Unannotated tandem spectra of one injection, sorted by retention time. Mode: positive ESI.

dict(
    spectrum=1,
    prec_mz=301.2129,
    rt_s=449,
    ions=[(85.1082, 16), (86.1072, 4), (87.0482, 4), (89.0643, 10), (99.0741, 4), (101.0558, 4), (121.1013, 4), (123.0838, 8), (124.1223, 8), (174.1063, 4), (180.1129, 6), (203.8821, 4), (232.7740, 4), (240.2402, 11), (245.2136, 4), (252.2687, 5), (257.2140, 4), (258.2523, 45), (259.2521, 7), (259.2744, 6), (276.2545, 7), (301.2141, 100)]
)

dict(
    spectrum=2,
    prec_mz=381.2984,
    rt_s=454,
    ions=[(143.0058, 7), (145.0000, 11), (149.0137, 7), (150.9802, 9), (155.0034, 8), (174.9904, 23), (189.0130, 8), (191.0050, 18), (198.9992, 8), (215.0136, 11), (321.3222, 9), (333.1248, 8), (338.3411, 9), (339.1851, 30), (340.1807, 8), (341.1847, 9), (356.2081, 8), (357.1941, 28), (358.1994, 11), (359.1451, 7), (359.1926, 11), (381.2974, 100)]
)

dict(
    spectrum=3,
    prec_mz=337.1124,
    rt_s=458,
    ions=[(95.0884, 100), (135.0085, 82), (182.9984, 50), (211.8575, 85), (217.0356, 65), (219.1009, 47), (241.0611, 50), (254.1405, 62), (270.0087, 74), (281.1354, 85), (296.9382, 91), (319.2196, 59), (319.6751, 47), (335.1938, 88)]
)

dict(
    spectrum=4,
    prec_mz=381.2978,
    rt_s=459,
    ions=[(93.0759, 3), (141.0242, 5), (153.0245, 4), (159.0132, 3), (159.0865, 3), (173.0287, 3), (184.0736, 5), (185.0181, 4), (196.9793, 3), (199.0250, 7), (210.0126, 3), (215.0576, 3), (217.0408, 3), (223.1025, 4), (278.2384, 3), (283.1234, 4), (315.2358, 4), (323.1093, 3), (339.1827, 13), (357.1982, 5), (378.7764, 4), (381.2974, 100)]
)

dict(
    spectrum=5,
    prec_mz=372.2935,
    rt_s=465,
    ions=[(83.0902, 10), (87.0326, 7), (95.0890, 10), (113.0290, 9), (115.0250, 12), (132.1050, 6), (133.0293, 6), (135.0097, 11), (172.0824, 6), (177.1684, 6), (204.1500, 5), (240.2725, 99), (241.2767, 25), (292.2931, 7), (300.2825, 8), (311.2912, 6), (326.2928, 12), (327.8297, 6), (369.4314, 7), (370.3033, 6), (372.2920, 100)]
)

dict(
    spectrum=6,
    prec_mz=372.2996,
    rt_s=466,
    ions=[(85.0252, 42), (87.0314, 21), (90.9776, 20), (95.0920, 25), (175.0330, 19), (186.1861, 22), (188.0364, 14), (227.0028, 23), (233.1945, 20), (240.2737, 100), (241.2691, 75), (298.2792, 14), (327.2931, 29), (338.3235, 21), (353.3466, 29), (357.3604, 15), (370.4217, 14)]
)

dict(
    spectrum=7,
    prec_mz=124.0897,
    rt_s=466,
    ions=[(116.9754, 9), (124.0904, 100)]
)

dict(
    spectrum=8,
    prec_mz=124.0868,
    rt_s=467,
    ions=[(116.9734, 3), (124.0907, 100)]
)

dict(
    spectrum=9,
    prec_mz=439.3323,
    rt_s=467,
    ions=[(85.1079, 4), (135.1183, 3), (139.1137, 3), (173.0770, 6), (186.8385, 5), (201.0674, 9), (201.1675, 3), (202.0760, 7), (215.0853, 12), (217.0970, 3), (243.1132, 6), (271.1485, 4), (297.6776, 4), (299.2578, 4), (301.1118, 3), (314.1873, 3), (333.1776, 4), (341.2782, 4), (345.7762, 3), (421.3378, 3), (437.0664, 4), (439.3329, 100)]
)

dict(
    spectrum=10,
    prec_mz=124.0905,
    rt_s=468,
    ions=[(82.0663, 8), (124.0910, 100)]
)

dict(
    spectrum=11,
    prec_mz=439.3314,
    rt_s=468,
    ions=[(95.0911, 6), (118.0353, 3), (129.0432, 4), (131.0528, 3), (202.0814, 7), (204.0869, 5), (215.0809, 11), (216.0876, 5), (245.1121, 4), (247.2492, 4), (256.2989, 4), (268.2384, 4), (299.2544, 4), (313.2732, 5), (325.8570, 7), (327.1861, 4), (355.2401, 5), (371.1711, 5), (390.3172, 4), (407.3666, 4), (437.3137, 4), (439.3313, 100)]
)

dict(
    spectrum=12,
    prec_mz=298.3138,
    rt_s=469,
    ions=[(133.0657, 11), (155.1411, 6), (172.1658, 5), (184.8971, 5), (239.1141, 6), (243.2090, 10), (254.8803, 10), (256.2685, 14), (257.2348, 8), (263.2363, 6), (269.3099, 11), (296.2968, 9), (298.3121, 100)]
)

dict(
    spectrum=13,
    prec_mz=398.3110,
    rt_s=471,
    ions=[(87.0230, 11), (90.9817, 12), (132.0670, 6), (154.9940, 6), (185.0699, 8), (228.0605, 7), (228.9907, 10), (257.1918, 13), (264.2592, 9), (266.2465, 7), (266.2900, 28), (267.2945, 10), (280.1224, 11), (280.2696, 10), (283.1904, 8), (324.2827, 13), (352.3040, 8), (357.0828, 9), (357.8372, 9), (372.3252, 11), (377.9966, 8), (398.3122, 100)]
)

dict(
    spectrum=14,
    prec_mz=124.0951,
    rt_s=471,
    ions=[(84.0482, 3), (124.0915, 100)]
)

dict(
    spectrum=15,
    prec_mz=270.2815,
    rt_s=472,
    ions=[(107.0425, 7), (151.1501, 8), (188.0812, 10), (231.0979, 5), (270.2823, 100)]
)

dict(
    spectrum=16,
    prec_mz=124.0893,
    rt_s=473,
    ions=[(115.9563, 2), (115.9718, 2), (116.9811, 4), (124.0912, 100)]
)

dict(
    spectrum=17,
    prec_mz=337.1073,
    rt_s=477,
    ions=[(121.0765, 7), (128.1253, 10), (206.1178, 6), (230.8579, 5), (253.1238, 4), (266.2462, 5), (279.2704, 4), (300.8145, 6), (317.2873, 4), (318.2996, 4), (335.3117, 7), (337.1093, 100)]
)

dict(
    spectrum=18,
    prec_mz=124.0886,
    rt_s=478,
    ions=[(83.0671, 4), (85.0719, 2), (124.0913, 100)]
)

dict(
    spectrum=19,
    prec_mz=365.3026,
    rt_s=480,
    ions=[(83.0885, 17), (114.0955, 11), (135.1200, 8), (147.1220, 4), (158.9673, 12), (184.0773, 19), (202.8598, 5), (203.1017, 4), (231.1659, 6), (331.1879, 5), (350.2164, 5), (363.1874, 5), (363.3056, 8), (363.3337, 7), (365.3029, 100)]
)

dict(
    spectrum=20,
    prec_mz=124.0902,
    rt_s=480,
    ions=[(84.0395, 4), (84.0583, 4), (124.0905, 100)]
)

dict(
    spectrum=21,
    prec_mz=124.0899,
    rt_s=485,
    ions=[(84.0599, 4), (106.0386, 3), (116.9771, 3), (124.0911, 100)]
)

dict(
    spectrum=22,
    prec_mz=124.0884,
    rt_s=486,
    ions=[(82.9462, 3), (83.0641, 2), (124.0911, 100)]
)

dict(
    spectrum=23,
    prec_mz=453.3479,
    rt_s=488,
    ions=[(90.9794, 8), (130.0640, 8), (132.9839, 7), (162.0799, 8), (184.1323, 9), (184.8899, 7), (195.0712, 7), (201.0662, 10), (218.9215, 7), (284.8199, 18), (285.1561, 6), (299.1888, 12), (301.8383, 7), (305.2787, 11), (313.2816, 7), (314.2765, 11), (317.9150, 11), (370.2523, 7), (386.9838, 8), (425.3538, 6), (450.2499, 6), (453.3478, 100)]
)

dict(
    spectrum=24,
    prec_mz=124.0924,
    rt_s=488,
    ions=[(83.0630, 4), (84.0597, 6), (124.0906, 100)]
)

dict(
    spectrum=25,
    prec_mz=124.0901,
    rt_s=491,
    ions=[(84.0494, 4), (107.0653, 3), (115.9637, 3), (116.9781, 3), (124.0910, 100)]
)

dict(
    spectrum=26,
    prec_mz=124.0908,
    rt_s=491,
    ions=[(83.0665, 4), (124.0897, 100)]
)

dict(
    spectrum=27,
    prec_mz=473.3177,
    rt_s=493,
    ions=[(147.1194, 4), (156.0232, 4), (201.0657, 5), (249.0691, 26), (250.0715, 7), (252.8047, 4), (305.1297, 39), (306.1340, 4), (313.2751, 5), (351.2733, 5), (361.1944, 100), (362.1966, 9), (363.1969, 7), (417.2577, 31), (418.2391, 5), (418.2725, 7), (435.8388, 4), (442.3249, 3), (469.7119, 3), (470.2935, 4), (471.3745, 6), (473.3235, 53)]
)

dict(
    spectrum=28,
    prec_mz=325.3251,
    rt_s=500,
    ions=[(90.9798, 9), (97.1085, 12), (176.0613, 5), (184.8954, 7), (211.2277, 8), (215.8878, 7), (218.0000, 5), (233.9097, 5), (237.1096, 5), (253.0673, 5), (261.8940, 5), (266.2855, 9), (267.1122, 4), (276.2180, 4), (279.2468, 6), (279.8901, 5), (281.8894, 5), (283.0187, 4), (284.2971, 100), (284.9120, 4), (285.3000, 17), (322.0015, 4)]
)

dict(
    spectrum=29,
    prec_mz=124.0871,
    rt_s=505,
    ions=[(116.9781, 2), (121.1135, 2), (124.0900, 100)]
)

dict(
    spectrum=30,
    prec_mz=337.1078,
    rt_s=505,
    ions=[(90.9802, 70), (117.9622, 83), (125.1005, 100), (145.1198, 67), (248.2497, 80), (268.2668, 63), (278.1962, 93), (280.8444, 83), (335.2096, 90)]
)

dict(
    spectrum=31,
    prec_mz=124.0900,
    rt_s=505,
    ions=[(84.0548, 1), (93.9521, 1), (108.0667, 1), (116.9753, 1), (124.0907, 100)]
)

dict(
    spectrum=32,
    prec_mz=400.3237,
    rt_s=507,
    ions=[(85.0332, 4), (87.0312, 5), (114.0124, 6), (115.0224, 10), (118.9570, 4), (124.1188, 5), (202.8798, 5), (266.2838, 7), (268.0286, 7), (268.3025, 98), (269.3087, 12), (270.2853, 5), (284.8156, 7), (306.3209, 4), (322.3474, 8), (325.2858, 4), (354.3279, 6), (388.7408, 5), (391.1931, 6), (398.3016, 18), (398.3266, 15), (400.3274, 100)]
)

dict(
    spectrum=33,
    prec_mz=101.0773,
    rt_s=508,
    ions=[(98.0122, 19), (101.0759, 100)]
)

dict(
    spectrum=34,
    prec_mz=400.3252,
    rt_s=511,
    ions=[(87.0311, 8), (104.0577, 3), (115.0259, 7), (182.8960, 3), (184.8934, 2), (190.9069, 3), (210.0809, 2), (239.0706, 2), (266.2869, 8), (268.2593, 7), (268.3027, 56), (269.3068, 9), (280.3063, 2), (283.2417, 3), (284.8108, 3), (299.1600, 4), (308.3258, 4), (324.2953, 4), (326.3044, 4), (354.3114, 3), (398.3117, 19), (400.3254, 100)]
)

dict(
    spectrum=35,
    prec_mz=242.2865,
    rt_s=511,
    ions=[(179.9862, 7), (184.0770, 5), (184.8873, 10), (201.0987, 5), (213.1224, 5), (216.1241, 5), (242.2888, 100)]
)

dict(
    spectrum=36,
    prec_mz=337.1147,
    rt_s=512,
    ions=[(83.0899, 81), (137.1332, 100), (152.0461, 62), (156.1464, 78), (168.0495, 94), (169.0377, 78), (172.0670, 59), (203.0225, 62), (208.9456, 72), (237.2253, 100), (280.9804, 56), (298.8821, 69), (308.9002, 78), (310.1399, 78), (334.8940, 53), (335.1512, 53), (335.3075, 50)]
)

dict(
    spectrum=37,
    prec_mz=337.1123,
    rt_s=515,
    ions=[(123.0449, 68), (238.2233, 52), (292.9119, 68), (296.1534, 74), (319.3104, 100), (335.3343, 61)]
)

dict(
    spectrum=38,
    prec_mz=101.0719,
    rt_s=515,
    ions=[(98.0121, 100)]
)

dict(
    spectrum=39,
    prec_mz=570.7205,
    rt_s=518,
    ions=[(87.0476, 9), (107.0900, 6), (151.1606, 10), (160.0477, 6), (169.1064, 6), (186.1292, 8), (190.9032, 8), (195.0124, 6), (253.2179, 10), (300.2878, 6), (301.1736, 6), (310.0888, 7), (336.9226, 8), (378.7319, 6), (395.8069, 7), (400.3319, 16), (403.3416, 9), (451.2045, 6), (553.7927, 8), (568.3051, 7), (568.5696, 16), (570.7225, 100)]
)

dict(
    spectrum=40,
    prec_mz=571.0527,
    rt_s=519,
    ions=[(81.0304, 5), (123.1203, 7), (185.8920, 6), (197.1175, 6), (200.9553, 13), (226.9565, 7), (230.1821, 7), (283.2901, 7), (285.2957, 6), (336.9218, 8), (377.0753, 7), (405.1326, 7), (464.6652, 6), (482.7536, 6), (529.0066, 7), (530.3015, 7), (555.4380, 6), (565.3225, 8), (568.5205, 6), (568.5520, 6), (569.3071, 9), (571.0538, 100)]
)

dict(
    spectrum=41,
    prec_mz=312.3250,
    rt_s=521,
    ions=[(158.9754, 8), (174.9923, 8), (184.8716, 13), (188.1193, 6), (210.1202, 5), (266.2661, 12), (310.3146, 6), (312.3278, 100)]
)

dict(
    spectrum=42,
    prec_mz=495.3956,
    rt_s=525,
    ions=[(158.9681, 13), (159.9691, 6), (161.0254, 6), (165.9898, 6), (173.0686, 7), (184.0647, 8), (201.0694, 5), (202.0835, 7), (215.0862, 6), (224.8891, 5), (227.1254, 8), (242.8543, 8), (267.1572, 8), (284.8213, 11), (306.8265, 5), (327.8994, 6), (346.7975, 7), (397.2405, 6), (411.2175, 9), (457.3419, 6), (492.4617, 6), (495.3987, 100)]
)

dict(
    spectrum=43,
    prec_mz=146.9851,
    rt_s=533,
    ions=[(104.0483, 4), (118.9691, 4), (121.9711, 5), (122.9764, 3), (123.9225, 4), (123.9684, 100), (133.9656, 10), (146.9862, 34)]
)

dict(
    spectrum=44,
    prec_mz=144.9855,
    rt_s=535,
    ions=[(104.0496, 3), (118.9722, 3), (121.9198, 3), (121.9700, 100), (131.9380, 2), (131.9631, 17), (144.9877, 34)]
)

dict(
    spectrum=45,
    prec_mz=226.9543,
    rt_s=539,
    ions=[(90.9549, 7), (90.9819, 100), (108.9912, 17), (117.9831, 16), (129.9765, 8), (140.9972, 6), (143.9386, 5), (157.9767, 8), (158.0611, 6), (158.0885, 8), (158.9673, 45), (161.9709, 11), (172.0978, 6), (179.9805, 9), (186.9835, 6), (202.8985, 5)]
)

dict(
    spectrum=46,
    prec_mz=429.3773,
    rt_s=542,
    ions=[(82.9505, 5), (90.9818, 59), (135.0902, 5), (141.0581, 6), (148.9359, 9), (158.9678, 18), (163.1127, 10), (165.0675, 6), (165.0967, 28), (184.9024, 6), (190.9105, 6), (191.1084, 14), (201.0091, 5), (217.1121, 6), (226.9534, 60), (227.9590, 6), (245.1491, 5), (252.8744, 6), (258.2021, 6), (386.2515, 8), (427.3030, 15), (429.3748, 100)]
)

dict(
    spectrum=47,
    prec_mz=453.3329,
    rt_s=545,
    ions=[(158.9693, 15), (184.1352, 10), (187.0391, 69), (188.0429, 12), (189.0455, 8), (216.9188, 9), (218.9253, 7), (282.2769, 8), (282.8212, 8), (284.7734, 8), (284.8196, 11), (284.8387, 10), (300.7791, 8), (323.2684, 10), (329.1783, 8), (342.7539, 8), (350.0371, 7), (352.7869, 8), (371.1573, 9), (411.3156, 10), (433.3264, 9), (453.3321, 100)]
)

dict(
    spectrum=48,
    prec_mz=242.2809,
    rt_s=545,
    ions=[(90.9843, 47), (164.1503, 47), (181.0672, 55), (184.8884, 100), (193.2395, 40)]
)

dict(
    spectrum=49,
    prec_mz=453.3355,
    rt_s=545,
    ions=[(158.9660, 7), (170.0140, 6), (187.0383, 51), (188.0401, 11), (192.9756, 10), (216.9231, 11), (226.8227, 5), (226.9510, 15), (252.8791, 7), (268.3001, 12), (270.3164, 5), (284.8094, 9), (285.8084, 8), (286.9041, 5), (317.9205, 5), (319.1265, 7), (344.9059, 7), (411.2816, 5), (412.9802, 5), (436.4155, 9), (451.3247, 6), (453.3307, 100)]
)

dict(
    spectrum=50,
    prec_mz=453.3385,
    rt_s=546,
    ions=[(80.9523, 27), (90.9806, 20), (125.0986, 20), (158.9667, 37), (184.8946, 16), (187.0077, 21), (187.0410, 100), (188.0432, 36), (199.0431, 12), (216.9247, 14), (252.8690, 16), (270.3177, 12), (282.8214, 12), (284.8256, 25), (285.8146, 21), (336.8336, 19), (342.7840, 12), (381.7384, 21), (385.2007, 12), (413.2421, 12), (437.4310, 13), (450.3965, 14)]
)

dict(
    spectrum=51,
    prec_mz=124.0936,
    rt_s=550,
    ions=[(81.0510, 1), (82.0709, 2), (83.0629, 1), (84.0871, 1), (107.0667, 1), (124.0900, 100)]
)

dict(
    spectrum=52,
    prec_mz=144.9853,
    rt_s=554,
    ions=[(121.9694, 100), (122.9681, 3), (123.9710, 4), (131.9648, 11), (144.9852, 26)]
)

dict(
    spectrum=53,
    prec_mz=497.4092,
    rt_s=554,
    ions=[(90.9817, 17), (101.0761, 5), (107.9754, 6), (158.9677, 23), (162.9090, 5), (201.1047, 5), (202.0730, 5), (203.0822, 8), (217.0431, 5), (226.9541, 7), (228.9649, 5), (269.0815, 7), (270.3194, 5), (326.8720, 7), (327.8842, 6), (350.3809, 5), (429.2756, 5), (479.4036, 6), (494.5659, 7), (495.3621, 5), (495.5810, 6), (497.4095, 100)]
)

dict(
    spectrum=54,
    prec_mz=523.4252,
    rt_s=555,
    ions=[(85.1047, 4), (151.1537, 4), (169.0403, 4), (190.9033, 10), (202.0777, 5), (208.9099, 5), (216.9233, 3), (218.9173, 5), (226.9539, 6), (233.0309, 4), (239.0217, 4), (272.9873, 4), (287.1949, 3), (327.0232, 4), (362.3784, 4), (388.8551, 4), (397.2770, 5), (436.4139, 6), (456.8357, 5), (478.3100, 4), (521.3461, 6), (523.4229, 100)]
)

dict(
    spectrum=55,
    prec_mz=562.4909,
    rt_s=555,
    ions=[(83.0889, 16), (90.9800, 22), (135.0060, 13), (158.9659, 53), (184.8910, 23), (226.9532, 49), (228.9219, 14), (257.2209, 18), (282.2449, 15), (282.2851, 54), (299.2769, 15), (310.3080, 34), (326.8784, 15), (476.9842, 17), (494.6816, 16), (515.3315, 19), (516.3707, 13), (559.3875, 37), (559.4919, 31), (560.3589, 27), (560.5252, 47), (562.4889, 100)]
)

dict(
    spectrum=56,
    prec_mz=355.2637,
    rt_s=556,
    ions=[(93.0772, 41), (105.0757, 59), (109.0944, 54), (127.0785, 46), (149.1027, 46), (171.1205, 41), (173.1364, 100), (185.1327, 75), (215.1893, 46), (218.9062, 46), (218.9199, 59), (225.1739, 63), (227.1929, 64), (237.1722, 48), (246.1624, 79), (247.1666, 75), (254.1901, 50), (259.1715, 71), (261.1830, 75), (308.9040, 43), (337.2340, 52), (338.2987, 57)]
)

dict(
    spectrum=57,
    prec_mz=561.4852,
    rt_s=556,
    ions=[(126.1331, 6), (133.8865, 6), (158.9656, 11), (213.1668, 5), (226.9444, 15), (258.9430, 6), (268.9380, 5), (293.2469, 5), (310.3149, 8), (317.2220, 6), (326.8853, 6), (333.2754, 9), (337.0995, 6), (353.7968, 5), (394.9679, 5), (445.4008, 6), (480.9713, 5), (540.5340, 11), (558.4874, 13), (559.3824, 14), (559.5099, 16), (561.4915, 100)]
)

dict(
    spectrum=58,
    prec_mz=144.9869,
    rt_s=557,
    ions=[(121.9701, 100), (123.9671, 2), (131.9661, 16), (144.9860, 22)]
)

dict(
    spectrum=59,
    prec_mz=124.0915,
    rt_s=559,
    ions=[(82.9445, 1), (83.0671, 4), (84.0877, 1), (107.0578, 1), (116.9768, 1), (124.0901, 100)]
)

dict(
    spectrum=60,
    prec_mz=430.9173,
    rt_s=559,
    ions=[(90.9833, 28), (97.0982, 10), (115.0264, 9), (140.0701, 9), (163.1166, 8), (165.0947, 14), (167.1155, 8), (169.0376, 9), (182.8970, 11), (184.8933, 9), (199.1108, 12), (224.9607, 10), (226.9522, 100), (266.9700, 9), (294.9426, 17), (296.3247, 14), (304.9882, 9), (359.2385, 9), (428.3491, 34), (429.2839, 15), (429.3260, 26), (429.3766, 59)]
)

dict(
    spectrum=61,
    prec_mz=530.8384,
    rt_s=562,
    ions=[(90.9807, 9), (108.9929, 5), (158.9660, 35), (174.9766, 7), (190.9064, 22), (197.0693, 7), (226.7954, 7), (226.9533, 100), (227.9566, 6), (302.8347, 6), (316.9548, 7), (324.8072, 7), (336.9929, 7), (347.7818, 5), (362.8768, 5), (362.9322, 7), (419.0357, 6), (434.3982, 6), (460.9995, 5), (475.3035, 11), (482.7638, 5), (530.8349, 8)]
)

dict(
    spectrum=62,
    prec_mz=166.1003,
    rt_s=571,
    ions=[(107.0737, 10), (120.0837, 9), (122.0848, 7), (124.0898, 100), (125.0853, 9), (125.1097, 7), (148.0925, 16), (149.0901, 12), (166.1007, 61)]
)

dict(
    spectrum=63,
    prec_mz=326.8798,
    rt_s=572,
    ions=[(90.9202, 3), (90.9819, 100), (108.9938, 5), (117.0309, 3), (126.9735, 4), (135.0071, 6), (158.9686, 34), (183.0690, 5), (188.9734, 4), (190.9034, 17), (191.8880, 4), (208.9113, 4), (209.2392, 4), (215.8892, 3), (216.9277, 4), (226.9584, 3), (245.8903, 6), (253.1110, 3), (253.9021, 5), (261.8878, 4), (279.9015, 7), (284.9153, 4)]
)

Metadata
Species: Homo sapiens
Instrument: impact
Clinical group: healthy
Material: feces
Time: day 18
Method: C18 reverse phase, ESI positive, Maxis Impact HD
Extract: ethanol-water (9:1)
Title: Malawi Legume Study
